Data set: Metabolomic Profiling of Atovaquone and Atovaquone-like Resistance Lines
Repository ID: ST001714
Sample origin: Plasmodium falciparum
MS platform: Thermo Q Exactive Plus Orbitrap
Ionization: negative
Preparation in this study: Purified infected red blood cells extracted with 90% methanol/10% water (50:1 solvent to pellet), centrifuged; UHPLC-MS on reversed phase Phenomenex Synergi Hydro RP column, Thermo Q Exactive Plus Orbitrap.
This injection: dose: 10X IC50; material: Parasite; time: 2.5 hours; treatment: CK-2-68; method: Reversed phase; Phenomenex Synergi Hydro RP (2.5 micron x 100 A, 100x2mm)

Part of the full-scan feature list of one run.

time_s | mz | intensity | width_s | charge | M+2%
169 | 217.034 | 1.2e6 | 9 | - | -
173 | 253.086 | 8.2e5 | 7 | 1 | 5
176 | 203.067 | 1.5e6 | 8 | 1 | -
178 | 219.062 | 1.4e6 | 8 | 1 | 2
181 | 217.003 | 3.1e6 | 33 | - | -
181 | 239.033 | 2.7e6 | 8 | 1 | -
181 | 158.939 | 1.9e6 | 43 | - | -
181 | 249.978 | 1.1e6 | 50 | - | -
181 | 223.020 | 7.3e5 | 22 | 1 | 43
182 | 155.002 | 7.8e5 | 36 | 1 | 4
191 | 254.116 | 2.1e6 | 6 | 1 | 1
191 | 121.029 | 9.0e5 | 116 | - | -
192 | 373.209 | 9.5e5 | 7 | 1 | 2
195 | 228.049 | 1.4e6 | 6 | 1 | 1
199 | 243.098 | 6.2e6 | 8 | 1 | 1
199 | 146.064 | 7.3e5 | 2 | 1 | -
199 | 315.081 | 7.4e6 | 20 | 1 | 1
199 | 146.028 | 9.3e5 | 3 | - | -
199 | 346.010 | 7.7e5 | 20 | 1 | -
200 | 146.027 | 1.0e6 | 2 | - | -
202 | 245.971 | 3.3e6 | 16 | 1 | 2
202 | 146.028 | 1.1e6 | 3 | - | -
202 | 146.065 | 7.4e5 | 5 | - | -
202 | 294.102 | 8.8e5 | 12 | - | -
203 | 146.027 | 1.2e6 | 3 | 1 | -
203 | 146.063 | 1.2e6 | 2 | 1 | -
204 | 293.099 | 7.7e6 | 12 | - | -
204 | 148.050 | 3.2e6 | 13 | 1 | -
206 | 146.046 | 4.1e8 | 13 | 1 | -
206 | 128.035 | 1.2e7 | 13 | 1 | -
206 | 102.056 | 4.4e6 | 12 | 1 | -
206 | 183.970 | 1.3e6 | 15 | - | -
206 | 201.981 | 1.0e6 | 16 | - | -
206 | 147.043 | 8.7e5 | 14 | 1 | -
207 | 87.045 | 9.0e6 | 222 | - | -
208 | 146.057 | 8.3e5 | 4 | - | -
209 | 229.083 | 4.9e7 | 10 | 1 | 1
209 | 146.034 | 9.5e5 | 3 | - | -
212 | 398.118 | 1.7e6 | 12 | 1 | -
216 | 160.935 | 7.8e5 | 18 | - | -
217 | 228.049 | 1.4e6 | 16 | - | -
217 | 168.028 | 7.3e5 | 16 | 1 | -
222 | 382.173 | 4.0e6 | 8 | 1 | 1
225 | 187.109 | 1.4e6 | 7 | 1 | -
241 | 217.003 | 3.2e6 | 35 | - | -
241 | 158.939 | 2.0e6 | 196 | - | -
260 | 132.030 | 6.3e7 | 13 | 1 | 1
260 | 137.040 | 9.7e6 | 14 | - | -
260 | 287.050 | 3.9e6 | 13 | 1 | 1
260 | 88.040 | 1.6e6 | 14 | - | -
260 | 292.060 | 1.1e6 | 13 | 1 | -
260 | 231.955 | 8.8e5 | 13 | 1 | 3
260 | 160.935 | 7.7e5 | 21 | - | -
260 | 115.004 | 1.8e6 | 13 | 1 | -
263 | 214.033 | 1.3e6 | 22 | 1 | -
272 | 171.041 | 3.8e6 | 13 | 1 | 1
273 | 189.052 | 2.9e6 | 13 | 1 | 1
273 | 211.034 | 8.0e5 | 12 | 1 | -
284 | 246.073 | 1.2e6 | 14 | 1 | -
289 | 151.061 | 2.1e6 | 118 | 1 | -
289 | 155.002 | 9.9e5 | 142 | - | -
290 | 141.017 | 1.1e7 | 142 | - | -
290 | 96.970 | 7.4e5 | 42 | - | -
300 | 203.067 | 9.7e5 | 14 | 1 | 2
316 | 233.078 | 2.9e6 | 13 | 1 | 1
335 | 290.099 | 9.7e5 | 14 | 1 | 1
337 | 547.121 | 1.5e6 | 16 | 1 | 4
338 | 249.978 | 1.4e6 | 143 | - | -
347 | 272.089 | 8.5e5 | 16 | - | -
348 | 241.012 | 5.4e6 | 9 | 1 | 2
348 | 258.038 | 1.9e6 | 9 | 1 | 2
356 | 164.072 | 3.0e7 | 9 | 1 | -
356 | 246.075 | 2.1e6 | 10 | 1 | 1
360 | 425.081 | 7.2e5 | 12 | 1 | 8
364 | 195.051 | 7.3e6 | 14 | 1 | 2
369 | 135.030 | 1.1e6 | 9 | 1 | 2
373 | 445.053 | 6.7e6 | 15 | 1 | 2
373 | 247.093 | 1.5e6 | 8 | 1 | 1
375 | 267.073 | 2.6e6 | 7 | 1 | -
383 | 232.975 | 8.7e5 | 126 | - | -
391 | 231.099 | 1.5e6 | 10 | 1 | -
399 | 217.003 | 3.9e6 | 137 | 1 | 1
399 | 121.029 | 1.1e6 | 206 | 1 | -
404 | 178.973 | 2.5e6 | 11 | - | -
406 | 174.947 | 9.1e5 | 17 | - | -
407 | 216.928 | 1.8e6 | 11 | - | -
407 | 314.905 | 1.2e6 | 13 | - | -
408 | 160.935 | 1.7e6 | 24 | - | -
409 | 412.882 | 1.4e6 | 40 | - | -
410 | 481.091 | 1.1e6 | 5 | 1 | 4
410 | 383.114 | 7.7e5 | 5 | 1 | 5
412 | 196.895 | 5.3e6 | 38 | - | -
418 | 96.960 | 1.1e6 | 3 | - | -
421 | 292.923 | 1.0e8 | 25 | - | -
421 | 390.900 | 2.3e7 | 26 | 1 | 3
421 | 116.928 | 9.8e6 | 39 | - | -
421 | 87.045 | 8.6e6 | 90 | - | -
421 | 586.854 | 3.4e6 | 25 | - | -
421 | 294.927 | 2.4e6 | 26 | - | -
421 | 96.979 | 1.2e6 | 4 | - | -
